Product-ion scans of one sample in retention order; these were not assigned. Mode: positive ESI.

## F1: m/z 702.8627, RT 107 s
mass=90.9770;height=8
mass=158.9640;height=14
mass=226.9512;height=100
mass=294.9387;height=6
mass=362.9260;height=19
mass=430.9130;height=4

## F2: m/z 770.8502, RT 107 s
mass=90.9770;height=7
mass=158.9640;height=15
mass=226.9513;height=100
mass=294.9388;height=6
mass=335.1201;height=1
mass=362.9259;height=25
mass=430.9135;height=11

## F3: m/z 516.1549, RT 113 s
mass=58.9188;height=2
mass=89.9168;height=2
mass=124.0927;height=2
mass=152.9800;height=2
mass=174.0388;height=25
mass=184.0645;height=3
mass=185.0418;height=12
mass=203.0514;height=13
mass=206.0460;height=2
mass=335.1429;height=5
mass=335.1786;height=4
mass=335.2812;height=2
mass=365.1053;height=100
mass=370.1804;height=2

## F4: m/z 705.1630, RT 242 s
mass=62.9569;height=5
mass=67.0692;height=5
mass=227.0536;height=8
mass=240.8167;height=6
mass=263.7047;height=7
mass=335.0844;height=11
mass=335.1169;height=11
mass=335.1533;height=9
mass=339.0462;height=12
mass=424.3861;height=7
mass=543.1104;height=100
mass=550.8271;height=6
mass=670.5184;height=8
mass=705.1620;height=60

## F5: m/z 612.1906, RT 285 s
mass=73.0290;height=1
mass=85.0289;height=2
mass=88.9496;height=1
mass=145.0493;height=1
mass=228.2393;height=1
mass=287.0539;height=2
mass=288.0587;height=2
mass=301.0703;height=63
mass=302.0737;height=100
mass=303.0763;height=81
mass=304.0793;height=60
mass=317.0647;height=7
mass=318.0688;height=9
mass=495.8013;height=1

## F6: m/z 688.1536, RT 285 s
mass=280.7453;height=6
mass=324.6818;height=7
mass=346.3024;height=7
mass=357.0281;height=21
mass=371.1734;height=7
mass=375.0387;height=91
mass=382.2134;height=7
mass=393.0464;height=21
mass=399.0368;height=8
mass=417.0470;height=8
mass=501.0691;height=28
mass=537.0829;height=7
mass=647.1257;height=33
mass=665.1380;height=100

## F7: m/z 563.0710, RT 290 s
mass=329.0643;height=8
mass=335.1326;height=2
mass=355.0137;height=5
mass=373.0201;height=8
mass=391.0333;height=61
mass=401.1228;height=100
mass=409.0442;height=15
mass=433.0453;height=4
mass=457.0463;height=4
mass=459.0613;height=5
mass=487.0575;height=2
mass=499.0562;height=3
mass=517.0655;height=46
mass=535.0764;height=9

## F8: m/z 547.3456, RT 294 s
mass=58.9980;height=4
mass=64.9414;height=4
mass=152.0659;height=4
mass=177.0544;height=51
mass=215.8854;height=5
mass=218.8204;height=4
mass=367.2800;height=5
mass=385.1274;height=17
mass=517.3268;height=4
mass=547.3447;height=100

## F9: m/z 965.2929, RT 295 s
mass=85.0289;height=3
mass=109.0282;height=1
mass=127.0387;height=2
mass=193.0855;height=2
mass=194.0933;height=1
mass=207.0657;height=1
mass=257.0442;height=2
mass=445.0919;height=2
mass=465.1191;height=2
mass=477.1175;height=16
mass=480.1060;height=1
mass=495.1281;height=83
mass=537.1411;height=2
mass=657.1807;height=100

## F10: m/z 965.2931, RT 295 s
mass=85.0288;height=8
mass=341.0635;height=4
mass=445.0904;height=5
mass=465.1208;height=4
mass=477.1184;height=13
mass=495.1281;height=100
mass=495.2007;height=6
mass=657.1803;height=98
mass=871.2188;height=5
mass=934.8192;height=4

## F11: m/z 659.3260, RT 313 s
mass=269.1183;height=5
mass=303.0686;height=50
mass=379.2458;height=14
mass=443.1884;height=44
mass=659.3236;height=100

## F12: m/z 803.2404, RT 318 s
mass=100.0106;height=5
mass=208.8291;height=6
mass=209.7919;height=7
mass=262.2670;height=5
mass=312.7955;height=5
mass=335.1480;height=13
mass=335.1876;height=15
mass=477.1175;height=6
mass=495.1286;height=100
mass=495.1967;height=7

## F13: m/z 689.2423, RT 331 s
mass=82.9139;height=7
mass=155.8104;height=7
mass=279.1219;height=43
mass=335.1666;height=32
mass=335.2203;height=7
mass=395.1287;height=10
mass=423.9133;height=11
mass=431.6887;height=8
mass=527.1894;height=41
mass=689.2398;height=100

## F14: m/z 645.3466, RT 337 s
mass=241.8156;height=3
mass=303.0680;height=38
mass=365.2657;height=12
mass=475.7673;height=3
mass=645.3450;height=100

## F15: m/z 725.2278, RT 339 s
mass=137.8275;height=6
mass=191.8465;height=6
mass=207.0647;height=14
mass=278.8927;height=6
mass=295.9297;height=6
mass=335.1670;height=14
mass=335.2073;height=12
mass=335.2307;height=6
mass=395.6996;height=7
mass=423.9628;height=7
mass=447.1082;height=20
mass=725.2262;height=100

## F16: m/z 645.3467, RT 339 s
mass=82.9122;height=7
mass=163.9868;height=8
mass=303.0681;height=22
mass=306.2978;height=7
mass=335.2386;height=31
mass=335.3018;height=7
mass=365.2646;height=10
mass=433.1743;height=6
mass=554.8557;height=7
mass=645.3438;height=100

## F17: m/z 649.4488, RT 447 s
mass=59.0498;height=4
mass=131.1071;height=5
mass=177.0883;height=84
mass=193.1195;height=37
mass=207.0988;height=50
mass=223.1301;height=100
mass=251.1245;height=2
mass=253.1405;height=60
mass=267.1580;height=2
mass=269.1716;height=9
mass=283.1501;height=4
mass=299.1828;height=8
mass=339.2142;height=2
mass=369.2240;height=4

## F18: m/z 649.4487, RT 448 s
mass=59.0499;height=3
mass=131.1069;height=5
mass=177.0883;height=90
mass=193.1196;height=36
mass=207.0988;height=52
mass=223.1301;height=100
mass=251.1257;height=2
mass=253.1405;height=61
mass=269.1718;height=9
mass=283.1506;height=5
mass=297.1671;height=2
mass=299.1824;height=8
mass=339.2152;height=2
mass=369.2247;height=4

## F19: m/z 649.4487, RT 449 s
mass=59.0499;height=4
mass=131.1068;height=5
mass=177.0883;height=89
mass=179.1040;height=2
mass=193.1196;height=38
mass=207.0988;height=52
mass=223.1300;height=100
mass=251.1243;height=3
mass=253.1405;height=61
mass=269.1715;height=9
mass=283.1508;height=4
mass=297.1685;height=2
mass=299.1828;height=9
mass=369.2238;height=5

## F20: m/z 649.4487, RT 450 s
mass=59.0499;height=4
mass=131.1068;height=5
mass=177.0882;height=96
mass=193.1195;height=36
mass=207.0988;height=53
mass=223.1300;height=100
mass=251.1252;height=3
mass=253.1404;height=62
mass=269.1721;height=8
mass=283.1504;height=5
mass=297.1672;height=2
mass=299.1825;height=8
mass=339.2126;height=2
mass=369.2242;height=5

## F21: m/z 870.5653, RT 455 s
mass=459.2171;height=3
mass=460.2244;height=3
mass=492.2520;height=3
mass=519.2385;height=13
mass=520.2465;height=9
mass=531.2385;height=13
mass=533.2540;height=5
mass=548.2770;height=7
mass=560.2406;height=2
mass=591.2601;height=11
mass=592.2672;height=24
mass=593.2767;height=3
mass=838.5378;height=3
mass=870.5638;height=100

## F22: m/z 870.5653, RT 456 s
mass=459.2174;height=4
mass=460.2260;height=3
mass=492.2517;height=3
mass=519.2386;height=13
mass=520.2462;height=9
mass=531.2386;height=13
mass=533.2543;height=6
mass=548.2779;height=6
mass=560.2424;height=2
mass=591.2598;height=11
mass=592.2672;height=25
mass=593.2750;height=3
mass=838.5358;height=3
mass=870.5640;height=100

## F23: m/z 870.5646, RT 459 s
mass=459.2173;height=4
mass=460.2257;height=2
mass=492.2512;height=3
mass=519.2386;height=13
mass=520.2466;height=9
mass=531.2386;height=13
mass=533.2541;height=6
mass=548.2778;height=7
mass=560.2417;height=2
mass=591.2595;height=11
mass=592.2672;height=26
mass=593.2749;height=4
mass=838.5386;height=4
mass=870.5639;height=100

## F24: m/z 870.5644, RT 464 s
mass=459.2169;height=4
mass=460.2249;height=2
mass=492.2511;height=3
mass=519.2384;height=12
mass=520.2461;height=9
mass=531.2385;height=13
mass=533.2536;height=6
mass=548.2773;height=6
mass=560.2414;height=2
mass=591.2595;height=11
mass=592.2667;height=26
mass=593.2747;height=5
mass=838.5392;height=4
mass=870.5634;height=100

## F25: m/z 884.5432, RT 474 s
mass=473.1955;height=3
mass=474.2047;height=4
mass=533.2178;height=20
mass=534.2249;height=10
mass=545.2180;height=36
mass=546.2225;height=4
mass=547.2338;height=11
mass=562.2570;height=7
mass=574.2192;height=5
mass=605.2389;height=39
mass=606.2457;height=31
mass=607.2540;height=5
mass=852.5170;height=8
mass=884.5430;height=100

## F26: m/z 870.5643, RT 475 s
mass=459.2175;height=4
mass=460.2246;height=3
mass=492.2515;height=3
mass=519.2384;height=12
mass=520.2460;height=8
mass=531.2385;height=13
mass=533.2539;height=5
mass=548.2777;height=7
mass=560.2406;height=2
mass=591.2594;height=11
mass=592.2671;height=24
mass=593.2753;height=3
mass=838.5395;height=4
mass=870.5637;height=100

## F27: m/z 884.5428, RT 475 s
mass=474.2041;height=4
mass=517.2228;height=3
mass=533.2178;height=18
mass=534.2248;height=9
mass=545.2180;height=33
mass=546.2221;height=4
mass=547.2337;height=10
mass=562.2570;height=8
mass=574.2206;height=5
mass=605.2390;height=39
mass=606.2457;height=30
mass=607.2540;height=5
mass=852.5170;height=7
mass=884.5433;height=100

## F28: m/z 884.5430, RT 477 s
mass=473.1957;height=3
mass=474.2040;height=4
mass=533.2176;height=17
mass=534.2250;height=9
mass=545.2178;height=35
mass=546.2223;height=4
mass=547.2334;height=10
mass=562.2572;height=7
mass=574.2201;height=4
mass=605.2388;height=36
mass=606.2456;height=28
mass=607.2541;height=5
mass=852.5175;height=8
mass=884.5429;height=100

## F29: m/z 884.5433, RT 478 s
mass=474.2035;height=4
mass=517.2238;height=3
mass=533.2177;height=17
mass=534.2250;height=9
mass=545.2180;height=36
mass=546.2228;height=4
mass=547.2338;height=10
mass=562.2570;height=7
mass=574.2198;height=4
mass=605.2390;height=38
mass=606.2457;height=29
mass=607.2540;height=5
mass=852.5168;height=7
mass=884.5431;height=100

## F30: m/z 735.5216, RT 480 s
mass=59.0498;height=4
mass=131.1068;height=5
mass=177.0882;height=76
mass=193.1195;height=71
mass=207.0987;height=22
mass=209.1498;height=3
mass=223.1299;height=100
mass=239.1610;height=7
mass=253.1404;height=21
mass=267.1567;height=3
mass=269.1717;height=11
mass=309.2027;height=2
mass=339.2135;height=3
mass=369.2239;height=2

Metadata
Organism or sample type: Schoenoplectus pungens
MS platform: Orbitrap Fusion
Material: leaf
Setting: botanical garden, adult live plants
Data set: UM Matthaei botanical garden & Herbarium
